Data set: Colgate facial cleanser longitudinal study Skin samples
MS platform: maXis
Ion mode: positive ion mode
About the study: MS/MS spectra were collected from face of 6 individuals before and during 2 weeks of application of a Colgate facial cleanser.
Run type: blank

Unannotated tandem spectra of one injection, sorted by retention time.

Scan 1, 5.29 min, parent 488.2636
415.215 : 100
473.395 : 22
281.137 : 20
127.042 : 18
486.116 : 17
291.011 : 17
119.090 : 13
416.220 : 13
135.077 : 13
275.166 : 13
469.434 : 13
391.275 : 10
307.138 : 10
222.142 : 7
205.064 : 6
119.141 : 4

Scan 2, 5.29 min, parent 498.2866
437.193 : 100
274.127 : 28
283.233 : 25
234.982 : 15
438.197 : 15
406.184 : 14
461.184 : 14
201.043 : 12
495.572 : 12
243.188 : 12
393.008 : 12
496.508 : 11
378.236 : 11
400.253 : 10
498.280 : 10
440.213 : 10
437.868 : 9
183.091 : 6

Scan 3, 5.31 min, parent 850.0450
437.191 : 100
807.991 : 32
438.194 : 19
850.035 : 10
675.972 : 9
416.218 : 8
415.203 : 6
119.085 : 5
295.118 : 4
114.020 : 4
299.926 : 4
655.958 : 4
175.029 : 4
439.189 : 3
154.098 : 3
417.195 : 3
320.917 : 3
328.967 : 3

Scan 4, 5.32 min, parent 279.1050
173.043 : 100
279.108 : 24
174.041 : 11
277.193 : 9
149.018 : 8
171.137 : 5
150.030 : 5
228.066 : 5
130.022 : 5
199.165 : 5
206.096 : 4
99.005 : 4
151.044 : 4
207.108 : 4
263.241 : 4
261.131 : 3
195.104 : 3
155.085 : 3

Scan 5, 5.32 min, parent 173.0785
173.077 : 100
99.003 : 19
131.082 : 7
155.110 : 6
131.028 : 6
91.077 : 4

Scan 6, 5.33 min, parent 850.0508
437.197 : 100
808.004 : 73
438.195 : 47
850.045 : 37
236.958 : 20
451.952 : 17
765.962 : 17
809.010 : 15
282.928 : 12
245.938 : 11
319.931 : 10
359.950 : 10
288.017 : 8
655.966 : 8
577.778 : 8
658.817 : 8
676.986 : 8
719.000 : 7

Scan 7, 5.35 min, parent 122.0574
122.058 : 100
122.031 : 10

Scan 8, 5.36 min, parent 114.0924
114.093 : 100
108.956 : 16

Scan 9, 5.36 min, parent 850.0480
807.996 : 100
850.043 : 56
437.198 : 50
808.998 : 33
247.927 : 24
438.199 : 23
319.940 : 16
563.947 : 14
439.994 : 14
588.424 : 14
236.970 : 13
204.068 : 13
790.009 : 12
656.992 : 11
296.022 : 10
301.039 : 10
248.918 : 10
389.226 : 10

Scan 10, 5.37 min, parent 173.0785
173.079 : 100
115.074 : 10
114.962 : 8
131.929 : 6

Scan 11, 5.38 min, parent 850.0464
808.001 : 100
850.054 : 29
675.982 : 17
437.201 : 15
694.004 : 14
411.952 : 11
809.015 : 11
265.023 : 10
184.922 : 9
299.923 : 9
581.999 : 9
357.942 : 9
472.959 : 8
245.938 : 8
420.006 : 7
296.881 : 7
603.990 : 7
470.022 : 6

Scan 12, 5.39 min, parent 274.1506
91.040 : 100
240.137 : 24
126.075 : 21
166.115 : 21
257.179 : 19
274.147 : 18
99.048 : 18
179.011 : 14
92.044 : 14
237.115 : 14
131.032 : 14
171.031 : 14
200.934 : 13
255.123 : 12
191.064 : 11
226.049 : 11
265.170 : 9
172.971 : 7

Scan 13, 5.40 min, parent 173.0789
173.077 : 100
99.002 : 19
157.127 : 19

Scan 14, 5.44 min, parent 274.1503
91.038 : 100
166.110 : 36
147.116 : 24
127.109 : 20
153.053 : 20
167.071 : 17
208.098 : 16
189.073 : 16
233.007 : 15
190.051 : 14
255.250 : 13
257.209 : 12

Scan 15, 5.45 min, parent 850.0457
807.998 : 100
809.008 : 33
675.983 : 20
767.720 : 15
475.945 : 13
175.990 : 12
765.998 : 11
179.062 : 11
543.976 : 10
605.164 : 9
747.038 : 9
296.112 : 8
499.150 : 8
751.063 : 8
361.025 : 8
411.950 : 7
455.922 : 7
563.980 : 7

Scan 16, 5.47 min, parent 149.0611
149.059 : 100
88.043 : 20
115.076 : 14

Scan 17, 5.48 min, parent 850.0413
807.999 : 100
850.044 : 26
808.998 : 15
355.018 : 15
675.985 : 14
659.079 : 13
451.950 : 13
471.953 : 12
245.010 : 11
365.192 : 11
404.822 : 10
269.133 : 9
558.947 : 9
693.998 : 9
317.987 : 8
592.029 : 8
318.920 : 8
677.984 : 7

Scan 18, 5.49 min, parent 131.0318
131.032 : 100
99.003 : 5
97.035 : 3

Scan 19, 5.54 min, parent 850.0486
807.997 : 100
850.051 : 48
675.978 : 17
809.005 : 16
655.969 : 14
319.933 : 13
810.004 : 12
543.976 : 9
398.112 : 9
227.917 : 9
213.109 : 9
314.945 : 8
320.956 : 8
426.666 : 8
437.179 : 8
357.943 : 7
299.912 : 7
236.122 : 7

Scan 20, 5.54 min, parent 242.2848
242.286 : 100
201.002 : 14
85.027 : 14
135.113 : 14
136.119 : 13
193.121 : 13
207.136 : 13
223.177 : 13
158.970 : 10
169.056 : 9
225.177 : 9
187.145 : 7

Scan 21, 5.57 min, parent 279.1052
173.043 : 100
279.104 : 38
174.050 : 18
261.249 : 15
205.086 : 15
277.208 : 15
81.031 : 13
135.080 : 12
133.068 : 11
109.068 : 11
177.055 : 10
211.038 : 10
237.137 : 10
245.235 : 9
149.030 : 9
227.158 : 9
167.039 : 8
189.161 : 8

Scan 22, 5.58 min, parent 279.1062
173.043 : 100
81.031 : 14
99.010 : 12
260.999 : 12
174.046 : 11
217.076 : 11
177.088 : 10
244.129 : 10
133.069 : 9
149.029 : 9
183.040 : 8
277.097 : 8
111.115 : 7
261.238 : 7
236.037 : 6
277.207 : 6
169.993 : 6
156.089 : 5

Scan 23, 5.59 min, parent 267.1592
166.082 : 100
250.103 : 81
207.140 : 79
249.147 : 78
163.108 : 61
231.133 : 51
170.972 : 34

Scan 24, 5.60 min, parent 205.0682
99.005 : 100
205.065 : 50
175.017 : 23
105.033 : 11
117.014 : 10
81.032 : 10
112.073 : 9
189.109 : 8
117.000 : 7
176.084 : 6
164.987 : 5
191.011 : 3

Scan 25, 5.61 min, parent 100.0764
100.075 : 100
90.948 : 12

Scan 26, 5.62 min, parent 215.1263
215.123 : 100
182.060 : 41
172.980 : 35
168.018 : 27
162.983 : 21
95.050 : 19
199.068 : 17

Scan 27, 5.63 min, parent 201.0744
91.039 : 100
116.075 : 30
176.965 : 28
191.032 : 28
201.077 : 21
141.085 : 19
184.096 : 16
187.021 : 16
185.076 : 14

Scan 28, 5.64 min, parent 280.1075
173.044 : 100
149.024 : 37
99.007 : 28
205.090 : 11
157.040 : 11
150.107 : 10
174.044 : 8
204.020 : 8
165.129 : 8
263.236 : 8
173.128 : 8
124.081 : 7
263.120 : 7
263.986 : 7
262.212 : 7
220.185 : 6
213.004 : 6

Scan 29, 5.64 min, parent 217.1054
217.105 : 100
181.085 : 28
193.991 : 22
154.993 : 19
199.099 : 16
163.149 : 14
173.081 : 11
105.033 : 9

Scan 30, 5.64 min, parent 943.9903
943.990 : 100
615.868 : 18
270.070 : 12
923.652 : 11
826.094 : 10
713.065 : 8
713.032 : 8
698.944 : 7
539.290 : 5
941.922 : 5
492.146 : 5
